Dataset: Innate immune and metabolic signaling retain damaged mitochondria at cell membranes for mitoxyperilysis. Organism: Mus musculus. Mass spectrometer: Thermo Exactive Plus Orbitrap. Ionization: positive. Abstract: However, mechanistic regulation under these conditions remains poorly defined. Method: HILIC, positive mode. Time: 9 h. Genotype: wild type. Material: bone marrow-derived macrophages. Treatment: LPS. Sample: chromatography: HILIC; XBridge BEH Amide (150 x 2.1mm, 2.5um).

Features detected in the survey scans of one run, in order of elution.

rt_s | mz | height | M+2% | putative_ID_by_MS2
309 | 215.125 | 1.1e7 | - |
309 | 210.170 | 7.9e6 | - |
311 | 114.091 | 1.0e9 | - | C6H12NO+
311 | 74.096 | 5.1e8 | - |
311 | 201.160 | 1.8e8 | - | C10H21N2O2+
311 | 227.175 | 7.5e7 | - | C12H23N2O2+
311 | 476.263 | 4.1e7 | - | C26H38NO7+
311 | 154.122 | 3.6e7 | - | C9H16NO+
311 | 179.128 | 3.1e7 | - |
311 | 297.132 | 2.9e7 | - | C15H21O6+
311 | 223.154 | 2.8e7 | - |
311 | 75.100 | 2.4e7 | - |
311 | 169.133 | 2.1e7 | - |
311 | 431.205 | 1.5e7 | - |
311 | 133.065 | 9.4e6 | - |
311 | 103.075 | 8.3e6 | - |
311 | 410.274 | 5.5e6 | - |
311 | 97.065 | 5.5e6 | - |
311 | 157.084 | 3.7e6 | - |
311 | 115.075 | 3.6e6 | - |
311 | 118.065 | 3.6e6 | - |
313 | 145.170 | 5.1e7 | - |
313 | 165.138 | 4.1e7 | - | C10H17N2+
313 | 117.139 | 3.8e7 | - | C6H17N2+
313 | 240.180 | 2.1e7 | - |
313 | 183.149 | 1.3e7 | - |
313 | 100.112 | 1.1e7 | - |
313 | 260.167 | 1.0e7 | - |
313 | 246.152 | 9.9e6 | - |
313 | 182.165 | 9.3e6 | - | C10H20N3+
313 | 460.269 | 8.6e6 | - |
313 | 208.190 | 6.8e6 | - |
313 | 236.212 | 6.2e6 | - |
313 | 143.154 | 6.0e6 | - |
313 | 102.055 | 5.7e6 | - |
313 | 137.107 | 4.5e6 | - |
313 | 429.190 | 4.4e6 | - |
313 | 180.149 | 4.4e6 | - |
313 | 415.210 | 4.1e6 | - |
313 | 96.081 | 3.7e6 | - |
313 | 212.212 | 3.6e6 | - |
315 | 195.123 | 3.4e7 | - |
315 | 344.206 | 2.6e7 | - | C17H30NO6+
315 | 299.148 | 2.1e7 | - | C15H23O6+
315 | 135.080 | 2.1e7 | - |
315 | 165.076 | 1.7e7 | - |
315 | 284.206 | 1.5e7 | - |
315 | 328.232 | 9.5e6 | - |
318 | 760.582 | 1.0e7 | 11 | PC 34:1, C42H82NO8P [M+H]+
318 | 627.533 | 6.9e6 | - |
318 | 758.566 | 5.9e6 | - |
318 | 309.126 | 5.1e6 | - |
318 | 786.598 | 4.1e6 | - |
318 | 625.517 | 4.0e6 | - |
320 | 151.096 | 1.2e7 | - |
320 | 732.551 | 1.1e7 | - |
322 | 173.078 | 1.0e7 | - |
322 | 706.536 | 4.8e6 | 11 | PC 30:0, C38H76NO8P [M+H]+
324 | 123.055 | 3.6e8 | - | C6H7N2O+
324 | 185.115 | 1.9e7 | - |
329 | 144.982 | 5.4e6 | - |
340 | 85.076 | 4.9e6 | - |
345 | 156.138 | 3.7e8 | - |
362 | 163.098 | 8.9e6 | - |
362 | 167.093 | 8.5e6 | - |
362 | 149.082 | 6.9e6 | - |
362 | 67.029 | 5.7e6 | - |
362 | 84.056 | 4.8e6 | - |
389 | 84.056 | 6.6e6 | - |
389 | 179.093 | 4.3e6 | - |
391 | 187.144 | 7.3e7 | - |
396 | 271.262 | 2.2e7 | 1 | C17H35O2+
407 | 167.093 | 9.5e6 | - |
409 | 83.060 | 7.5e6 | - | C4H7N2+
409 | 100.063 | 5.5e6 | - |
409 | 72.068 | 3.8e6 | - |
412 | 124.087 | 2.3e8 | - |
412 | 123.079 | 1.4e8 | 2 |
412 | 82.052 | 1.0e8 | 6 |
412 | 81.045 | 3.9e7 | 2 |
412 | 85.040 | 2.7e7 | 3 |
412 | 98.071 | 8.9e6 | - |
412 | 99.055 | 8.5e6 | - |
412 | 149.082 | 7.2e6 | - |
412 | 67.029 | 6.1e6 | - |
412 | 60.045 | 5.5e6 | - |
412 | 140.082 | 4.2e6 | - |
412 | 139.074 | 3.7e6 | - |
414 | 297.278 | 5.6e6 | - |
427 | 149.082 | 7.8e6 | - |
427 | 84.056 | 6.0e6 | - |
457 | 100.063 | 5.6e6 | - |
461 | 187.144 | 2.2e7 | - |
479 | 167.093 | 1.0e7 | - |
488 | 150.128 | 1.5e7 | - | C10H16N+
488 | 355.062 | 1.4e7 | - |
490 | 156.138 | 2.0e7 | - |
490 | 221.201 | 4.0e6 | - |
493 | 145.170 | 2.3e7 | - |
493 | 193.170 | 1.8e7 | - | C12H21N2+
493 | 124.112 | 1.1e7 | - | C8H14N+
495 | 117.139 | 1.4e7 | - |
495 | 208.190 | 4.8e6 | - |
502 | 123.055 | 5.9e7 | - | C6H7N2O+
520 | 298.096 | 3.4e7 | 5 | 5'-methylthioadenosine, C11H15N5O3S [M+H]+
529 | 82.053 | 4.4e6 | - |
536 | 124.087 | 8.4e6 | - |
536 | 85.076 | 3.9e6 | - | C4H9N2+
539 | 123.079 | 5.8e6 | - |
545 | 168.065 | 5.2e6 | - |
550 | 174.998 | 8.4e6 | - |
552 | 185.115 | 4.2e7 | - |
552 | 196.980 | 3.7e6 | - |
557 | 160.043 | 1.5e7 | 4 |
557 | 380.163 | 1.1e7 | 4 |
557 | 335.105 | 1.0e7 | 4 | Penicillin G, C16H18N2O4S [M+H]+
557 | 357.087 | 6.5e6 | 4 |
557 | 176.070 | 6.2e6 | - |
576 | 80.948 | 1.0e7 | - |
580 | 339.288 | 3.8e6 | - |
596 | 760.582 | 5.6e6 | 12 | PC 34:1, C42H82NO8P [M+H]+
599 | 732.552 | 4.7e6 | - |
603 | 706.536 | 3.8e6 | 11 | PC 30:0, C38H76NO8P [M+H]+
608 | 705.588 | 3.8e6 | 8 | SM 34:0;O2, C39H81N2O6P [M+H]+
610 | 170.081 | 4.8e7 | 1 | C8H11NO3 [M+H]+
610 | 152.070 | 7.9e6 | - |
620 | 703.572 | 1.4e8 | 10 |
620 | 725.554 | 1.9e7 | 8 |
620 | 184.073 | 5.2e6 | - |
620 | 701.557 | 4.2e6 | - |
622 | 689.557 | 4.0e6 | 9 |
624 | 675.541 | 9.6e6 | 10 | SM 32:1;O2, C37H75N2O6P [M+H]+
627 | 284.330 | 4.4e6 | - | C19H42N+
629 | 400.341 | 1.1e7 | - | C23H46NO4+
629 | 165.138 | 8.8e6 | - | C10H17N2+
629 | 351.349 | 5.0e6 | 33 |
634 | 242.284 | 5.7e8 | 1 | C16H36N+
634 | 519.537 | 2.9e7 | 31 |
640 | 491.506 | 1.7e7 | 29 |
640 | 372.310 | 6.5e6 | - |
643 | 627.533 | 7.2e6 | - |
643 | 466.328 | 6.9e6 | - |
643 | 813.681 | 6.4e6 | - | SM 42:2;O2, C47H93N2O6P [M+H]+
645 | 214.253 | 7.3e8 | 1 |
645 | 415.210 | 2.1e7 | - |
645 | 463.474 | 1.6e7 | 31 |
645 | 165.138 | 1.1e7 | - | C10H17N2+
645 | 432.237 | 8.3e6 | - |
645 | 460.268 | 6.8e6 | - |
645 | 731.604 | 5.9e6 | - | SM 36:1;O2, C41H83N2O6P [M+H]+
645 | 488.300 | 5.6e6 | - |
645 | 473.264 | 4.5e6 | - |
647 | 703.572 | 1.8e8 | 10 |
647 | 228.268 | 1.2e8 | 1 | C15H34N+
647 | 464.313 | 1.1e7 | - |
647 | 184.073 | 6.8e6 | - | C5H15NO4P+
647 | 725.554 | 4.5e6 | - |
647 | 323.318 | 4.0e6 | 34 |
647 | 701.556 | 3.8e6 | - |
650 | 689.556 | 4.0e6 | - |
652 | 524.371 | 6.6e7 | 5 | LPC 18:0, C26H54NO7P [M+H]+
652 | 438.297 | 2.1e7 | - | LPE O-16:1, C21H44NO6P [M+H]+
652 | 675.541 | 6.8e6 | - | SM 32:1;O2, C37H75N2O6P [M+H]+
654 | 603.534 | 6.3e6 | - | C39H72O5 [M+H-H2O]+
656 | 200.237 | 6.7e7 | 1 | C13H30N+
656 | 522.355 | 3.4e7 | - |
656 | 284.330 | 7.6e6 | - |
656 | 510.355 | 5.2e6 | - |
659 | 577.518 | 4.4e6 | 10 |
659 | 762.524 | 3.7e6 | - | C40H76NO10P [M+H]+
661 | 496.339 | 1.1e8 | 4 | LPC 16:0, C24H50NO7P [M+H]+
661 | 415.210 | 8.9e6 | - |
661 | 508.375 | 6.7e6 | - |
661 | 518.321 | 6.2e6 | - | LPC 16:0, C24H50NO7P [M+Na]+
661 | 488.300 | 5.8e6 | - |
661 | 473.264 | 4.3e6 | - |
663 | 482.323 | 1.9e7 | - |
663 | 790.556 | 4.5e6 | 12 |
666 | 494.323 | 9.7e6 | - |
666 | 480.308 | 6.8e6 | - |
668 | 482.360 | 1.1e7 | - |
673 | 468.308 | 9.3e6 | - | LPC 14:0, C22H46NO7P [M+H]+
673 | 454.292 | 6.9e6 | - | LPE 16:0, C21H44NO7P [M+H]+
673 | 167.093 | 5.6e6 | - |
673 | 464.313 | 3.7e6 | - | C23H47NO6P+
675 | 524.370 | 1.7e7 | - | LPC 18:0, C26H54NO7P [M+H]+
677 | 522.355 | 9.3e6 | - | LPC 18:1, C26H52NO7P [M+H]+
677 | 438.297 | 8.0e6 | - | LPE O-16:1, C21H44NO6P [M+H]+
682 | 496.339 | 3.2e7 | 4 | LPC 16:0, C24H50NO7P [M+H]+
684 | 282.278 | 5.4e6 | - |
684 | 339.288 | 4.4e6 | - |
687 | 300.289 | 1.0e7 | - |
687 | 482.323 | 5.6e6 | - |
694 | 143.118 | 4.0e6 | - | C7H15N2O+
696 | 130.159 | 1.1e7 | - |
699 | 302.304 | 4.3e6 | - |
701 | 192.174 | 1.1e8 | 1 |
701 | 272.185 | 2.1e7 | - | C14H26NO4+
701 | 583.323 | 9.2e6 | 5 |
701 | 623.314 | 3.9e6 | 6 |
